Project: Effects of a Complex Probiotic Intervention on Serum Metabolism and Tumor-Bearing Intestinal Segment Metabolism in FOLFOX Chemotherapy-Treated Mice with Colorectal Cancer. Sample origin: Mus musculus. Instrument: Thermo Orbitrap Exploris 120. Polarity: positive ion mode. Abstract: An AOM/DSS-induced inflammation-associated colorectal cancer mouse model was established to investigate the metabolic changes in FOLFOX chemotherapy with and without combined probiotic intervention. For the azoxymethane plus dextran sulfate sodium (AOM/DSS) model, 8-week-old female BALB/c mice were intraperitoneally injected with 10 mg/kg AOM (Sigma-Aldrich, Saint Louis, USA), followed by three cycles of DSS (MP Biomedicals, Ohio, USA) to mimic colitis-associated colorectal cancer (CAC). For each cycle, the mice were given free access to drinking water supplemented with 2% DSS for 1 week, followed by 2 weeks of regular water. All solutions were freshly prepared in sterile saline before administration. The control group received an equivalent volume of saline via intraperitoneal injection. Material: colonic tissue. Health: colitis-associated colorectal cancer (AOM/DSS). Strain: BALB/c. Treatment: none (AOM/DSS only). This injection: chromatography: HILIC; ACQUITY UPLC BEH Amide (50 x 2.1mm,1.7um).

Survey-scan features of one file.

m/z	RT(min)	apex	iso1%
473.240	1.08	3.5e5	24
96.922	1.08	3.2e5	-
496.318	1.08	3.0e5	-
112.896	1.08	2.4e5	-
505.188	1.08	1.7e5	-
512.290	1.08	1.6e5	-
369.204	1.08	1.3e5	-
351.216	1.08	1.1e5	-
156.984	1.09	3.4e5	-
331.205	1.09	2.8e5	19
431.255	1.09	2.4e5	-
222.097	1.09	2.3e5	-
80.948	1.09	2.1e5	-
244.079	1.09	1.9e5	-
415.282	1.09	1.8e5	-
650.439	1.09	1.6e5	38
260.053	1.09	1.6e5	-
89.071	1.09	1.6e5	-
141.006	1.09	1.1e5	-
348.274	1.10	3.6e5	-
79.230	1.10	3.5e5	-
79.008	1.10	3.1e5	-
79.452	1.10	2.6e5	-
466.389	1.10	2.3e5	34
738.087	1.10	2.1e5	-
616.346	1.10	1.9e5	29
161.071	1.10	1.6e5	-
295.226	1.10	1.4e5	-
313.078	1.10	1.2e5	-
158.981	1.10	1.1e5	-
736.090	1.10	1.0e5	-
741.098	1.11	7.7e5	-
410.326	1.11	6.6e5	29
743.095	1.11	5.8e5	-
357.278	1.11	3.9e5	23
737.104	1.11	3.9e5	-
730.002	1.11	3.7e5	-
267.058	1.11	2.4e5	-
742.085	1.11	1.4e5	-
290.002	1.11	1.3e5	-
358.979	1.11	1.2e5	-
71.037	1.11	1.0e5	-
78.786	1.12	4.2e5	-
204.086	1.12	3.8e5	-
262.103	1.12	3.5e5	-
315.106	1.12	2.0e5	-
230.046	1.12	2.0e5	-
113.034	1.13	1.5e6	5
245.076	1.13	1.4e6	11
79.674	1.13	4.5e5	-
236.113	1.13	2.6e5	-
674.094	1.13	2.1e5	-
675.093	1.13	1.9e5	-
397.044	1.13	1.5e5	-
835.101	1.13	1.4e5	-
90.091	1.14	3.4e5	-
232.043	1.14	2.6e5	-
676.091	1.14	1.7e5	59
873.572	1.14	1.3e5	-
834.102	1.14	1.3e5	-
673.096	1.14	1.2e5	-
836.099	1.14	1.2e5	85
366.548	1.14	1.2e5	-
473.553	1.14	1.2e5	-
996.106	1.14	1.2e5	79
666.054	1.14	1.1e5	-
287.044	1.15	2.0e6	-
283.050	1.15	1.9e6	-
342.044	1.15	1.6e6	-
721.054	1.15	1.5e6	6
716.062	1.15	1.3e6	-
446.053	1.15	1.3e6	15
79.230	1.15	1.1e6	-
444.056	1.15	9.9e5	24
499.056	1.15	9.7e5	10
552.059	1.15	9.4e5	-
79.008	1.15	9.4e5	-
79.452	1.15	8.8e5	-
658.066	1.15	8.2e5	-
497.059	1.15	8.1e5	8
660.063	1.15	7.9e5	9
554.056	1.15	7.4e5	-
605.062	1.15	6.9e5	51
391.053	1.15	6.9e5	-
872.076	1.15	6.6e5	-
551.061	1.15	5.9e5	-
78.786	1.15	5.1e5	-
656.069	1.15	4.9e5	-
871.077	1.15	4.8e5	-
550.062	1.15	4.4e5	-
555.055	1.15	4.4e5	-
442.059	1.15	4.2e5	54
395.047	1.15	4.1e5	-
609.056	1.15	3.7e5	-
603.066	1.15	3.3e5	55
389.056	1.15	3.3e5	-
556.053	1.15	3.2e5	32
503.051	1.15	3.1e5	-
817.075	1.15	2.6e5	-
495.062	1.15	2.5e5	-
339.047	1.15	2.4e5	-
823.067	1.15	2.1e5	-
418.553	1.15	1.9e5	-
173.085	1.15	1.7e5	-
419.552	1.15	1.7e5	-
714.981	1.15	1.6e5	-
417.555	1.15	1.5e5	-
982.075	1.15	1.5e5	72
472.555	1.15	1.3e5	-
420.550	1.15	1.3e5	-
979.079	1.15	1.2e5	-
874.572	1.15	1.2e5	-
1111.589	1.15	1.2e5	-
337.050	1.15	1.2e5	-
365.550	1.15	1.2e5	-
471.556	1.15	1.2e5	-
872.573	1.15	1.1e5	-
392.051	1.15	1.1e5	-
815.079	1.15	1.0e5	-
311.548	1.15	1.0e5	-
470.558	1.15	9.9e4	-
553.058	1.16	8.8e5	-
1196.085	1.16	7.9e5	23
873.074	1.16	7.6e5	-
874.072	1.16	7.5e5	87
393.050	1.16	6.9e5	-
289.041	1.16	6.2e5	-
1190.095	1.16	5.7e5	27
84.081	1.16	5.4e5	-
870.078	1.16	3.3e5	-
819.072	1.16	3.2e5	19
664.057	1.16	2.9e5	-
450.047	1.16	2.6e5	-
1188.098	1.16	2.6e5	-
79.896	1.16	2.0e5	-
1113.586	1.16	1.9e5	102
980.078	1.16	1.5e5	-
611.054	1.16	1.4e5	-
714.997	1.16	1.3e5	-
654.071	1.16	1.3e5	-
341.044	1.16	1.3e5	-
234.041	1.16	1.2e5	-
869.080	1.16	1.2e5	-
1117.580	1.16	1.2e5	-
257.113	1.16	1.1e5	-
825.063	1.16	1.1e5	-
978.081	1.16	1.1e5	-
78.564	1.16	1.0e5	-
712.567	1.16	1.0e5	-
1192.091	1.18	8.6e5	25
715.146	1.18	1.2e5	-
179.063	1.18	1.1e5	-
1112.586	1.19	1.5e5	-
529.338	1.23	4.6e5	32
115.063	1.23	2.9e5	-
119.035	1.24	5.6e5	-
168.051	1.24	1.6e5	-
200.078	1.24	1.6e5	-
510.451	1.24	1.5e5	-
160.060	1.24	1.2e5	-
610.184	1.24	1.0e5	-
137.054	1.25	7.6e5	13
137.087	1.27	3.6e5	-
180.032	1.28	1.8e6	-
181.037	1.28	1.0e6	-
79.230	1.28	9.9e5	-
344.041	1.28	3.9e5	-
137.058	1.28	3.9e5	-
137.063	1.28	2.5e5	-
154.072	1.28	2.4e5	-
198.149	1.28	1.6e5	-
88.063	1.28	1.6e5	-
137.020	1.28	1.5e5	-
137.069	1.28	1.5e5	-
404.142	1.29	2.1e6	16
137.036	1.29	1.1e6	-
733.996	1.29	9.8e5	-
735.993	1.29	8.9e5	-
731.998	1.29	8.4e5	-
739.101	1.29	7.0e5	-
718.021	1.29	5.7e5	-
737.990	1.29	5.0e5	-
720.018	1.29	4.8e5	-
716.024	1.29	4.2e5	-
745.092	1.29	4.1e5	-
251.108	1.29	3.8e5	-
508.435	1.29	3.2e5	27
137.060	1.29	2.8e5	-
137.030	1.29	2.7e5	-
616.344	1.29	2.6e5	-
722.016	1.29	2.5e5	-
739.987	1.29	2.3e5	-
261.087	1.29	2.1e5	-
110.035	1.29	2.1e5	-
714.027	1.29	2.0e5	-
747.089	1.29	2.0e5	-
572.334	1.29	2.0e5	34
216.159	1.29	1.9e5	-
137.028	1.29	1.8e5	-
360.976	1.29	1.8e5	-
